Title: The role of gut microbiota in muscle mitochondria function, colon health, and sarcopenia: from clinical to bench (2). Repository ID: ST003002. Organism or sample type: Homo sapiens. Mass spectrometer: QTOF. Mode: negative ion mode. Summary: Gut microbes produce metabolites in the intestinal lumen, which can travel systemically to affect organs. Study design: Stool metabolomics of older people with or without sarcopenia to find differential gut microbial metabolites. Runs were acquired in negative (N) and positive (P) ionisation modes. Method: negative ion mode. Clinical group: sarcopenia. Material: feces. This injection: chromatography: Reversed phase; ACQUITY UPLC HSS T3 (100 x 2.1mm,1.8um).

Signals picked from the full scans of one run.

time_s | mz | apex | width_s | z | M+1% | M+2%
740 | 194.956 | 9.5e2 | 10 | - | - | -
740 | 170.833 | 5.1e2 | 4 | - | - | -
740 | 172.831 | 4.6e2 | 4 | - | - | -
740 | 147.861 | 4.5e2 | 3 | - | - | -
740 | 189.861 | 1.2e3 | 3 | - | - | -
740 | 145.865 | 1.1e3 | 4 | - | - | -
740 | 177.913 | 1.1e3 | 3 | - | - | -
740 | 191.858 | 1.0e3 | 4 | - | - | -
740 | 216.880 | 6.4e2 | 4 | - | - | -
740 | 141.936 | 5.6e2 | 4 | - | - | -
740 | 179.910 | 4.4e2 | 3 | - | - | -
740 | 364.938 | 2.7e2 | 4 | - | - | -
741 | 168.835 | 5.3e2 | 5 | - | - | -
741 | 250.873 | 3.2e2 | 3 | - | - | -
741 | 259.815 | 1.1e3 | 2 | - | - | -
741 | 172.882 | 5.8e2 | 10 | - | - | -
741 | 94.981 | 5.2e2 | 4 | - | - | -
741 | 208.825 | 4.0e2 | 5 | - | - | -
741 | 154.869 | 4.0e2 | 5 | - | - | -
741 | 201.835 | 3.6e2 | 3 | - | - | -
741 | 957.964 | 2.8e2 | 2 | - | - | -
742 | 166.835 | 8.5e2 | 6 | - | - | -
742 | 634.888 | 2.7e2 | 7 | - | - | -
742 | 170.885 | 1.5e3 | 8 | - | - | -
742 | 190.852 | 1.2e3 | 5 | - | - | -
742 | 168.913 | 1.0e3 | 6 | - | - | -
742 | 158.847 | 8.4e2 | 20 | - | - | -
742 | 171.889 | 8.1e2 | 4 | - | - | -
742 | 955.968 | 7.2e2 | 8 | - | - | -
742 | 144.870 | 6.0e2 | 2 | - | - | -
742 | 170.910 | 5.9e2 | 8 | - | - | -
742 | 92.929 | 5.8e2 | 9 | - | - | -
742 | 146.866 | 5.2e2 | 2 | - | - | -
742 | 253.845 | 3.4e2 | 11 | - | - | -
742 | 226.827 | 3.2e2 | 2 | - | - | -
743 | 193.816 | 1.3e3 | 7 | - | - | -
743 | 97.932 | 8.0e2 | 11 | - | - | -
743 | 216.854 | 7.9e2 | 6 | - | - | -
743 | 173.886 | 6.3e2 | 4 | - | - | -
743 | 188.857 | 6.0e2 | 8 | - | - | -
743 | 163.839 | 3.5e2 | 2 | - | - | -
743 | 297.733 | 2.9e2 | 3 | - | - | -
743 | 241.793 | 8.5e2 | 11 | - | - | -
743 | 243.790 | 5.2e2 | 11 | - | - | -
743 | 182.930 | 3.3e2 | 5 | - | - | -
744 | 97.960 | 3.5e2 | 11 | - | - | -
744 | 115.921 | 6.7e2 | 10 | - | - | -
744 | 217.868 | 5.7e2 | 14 | - | - | -
744 | 254.855 | 3.3e2 | 6 | - | - | -
744 | 178.951 | 2.9e2 | 3 | - | - | -
745 | 280.867 | 4.7e2 | 3 | - | - | -
745 | 201.905 | 4.1e2 | 4 | - | - | -
745 | 218.874 | 3.7e2 | 5 | - | - | -
745 | 199.851 | 2.8e2 | 6 | - | - | -
745 | 195.933 | 1.3e3 | 18 | - | - | -
745 | 222.952 | 1.1e3 | 15 | - | - | -
745 | 245.895 | 9.1e2 | 4 | - | - | -
745 | 161.914 | 3.4e2 | 5 | - | - | -
746 | 202.941 | 3.6e2 | 11 | - | - | -
747 | 223.844 | 5.0e2 | 5 | - | - | -
747 | 59.015 | 4.3e2 | 9 | - | - | -
747 | 141.017 | 4.2e2 | 14 | - | - | -
747 | 179.910 | 4.0e2 | 5 | - | - | -
747 | 141.937 | 3.8e2 | 5 | - | - | -
748 | 134.866 | 3.9e2 | 13 | - | - | -
748 | 220.847 | 3.2e2 | 5 | - | - | -
748 | 274.917 | 3.1e2 | 4 | - | - | -
748 | 981.018 | 3.0e2 | 4 | - | - | -
748 | 150.938 | 2.8e2 | 3 | - | - | -
748 | 268.953 | 3.3e2 | 11 | - | - | -
749 | 157.863 | 4.3e2 | 22 | - | - | -
749 | 203.832 | 3.1e2 | 6 | - | - | -
750 | 170.911 | 3.0e2 | 4 | - | - | -
751 | 981.016 | 3.3e2 | 8 | - | - | -
753 | 181.839 | 3.9e2 | 7 | - | - | -
754 | 146.966 | 1.3e3 | 15 | - | - | -
754 | 198.907 | 1.1e3 | 16 | - | - | -
754 | 198.808 | 5.3e2 | 24 | - | - | -
754 | 200.905 | 4.9e2 | 15 | - | - | -
754 | 187.861 | 3.7e2 | 5 | - | - | -
754 | 119.947 | 4.4e2 | 21 | - | - | -
754 | 201.889 | 3.6e2 | 9 | - | - | -
754 | 163.839 | 2.5e2 | 3 | - | - | -
755 | 143.866 | 1.3e3 | 16 | - | - | -
755 | 113.989 | 4.5e2 | 8 | - | - | -
755 | 226.824 | 4.0e2 | 12 | - | - | -
755 | 177.845 | 8.9e2 | 12 | - | - | -
755 | 179.841 | 8.6e2 | 14 | - | - | -
755 | 249.978 | 4.1e2 | 6 | - | - | -
755 | 146.938 | 3.0e2 | 3 | - | - | -
756 | 223.848 | 9.1e2 | 17 | - | - | -
756 | 149.918 | 3.1e2 | 5 | - | - | -
757 | 125.874 | 1.0e3 | 12 | - | - | -
757 | 189.956 | 3.4e2 | 6 | - | - | -
757 | 127.871 | 6.9e2 | 8 | - | - | -
757 | 184.885 | 3.7e2 | 6 | - | - | -
757 | 255.860 | 2.7e2 | 3 | - | - | -
758 | 181.936 | 3.4e2 | 7 | - | - | -
759 | 197.903 | 1.4e3 | 36 | - | - | -
760 | 260.874 | 3.3e2 | 6 | - | - | -
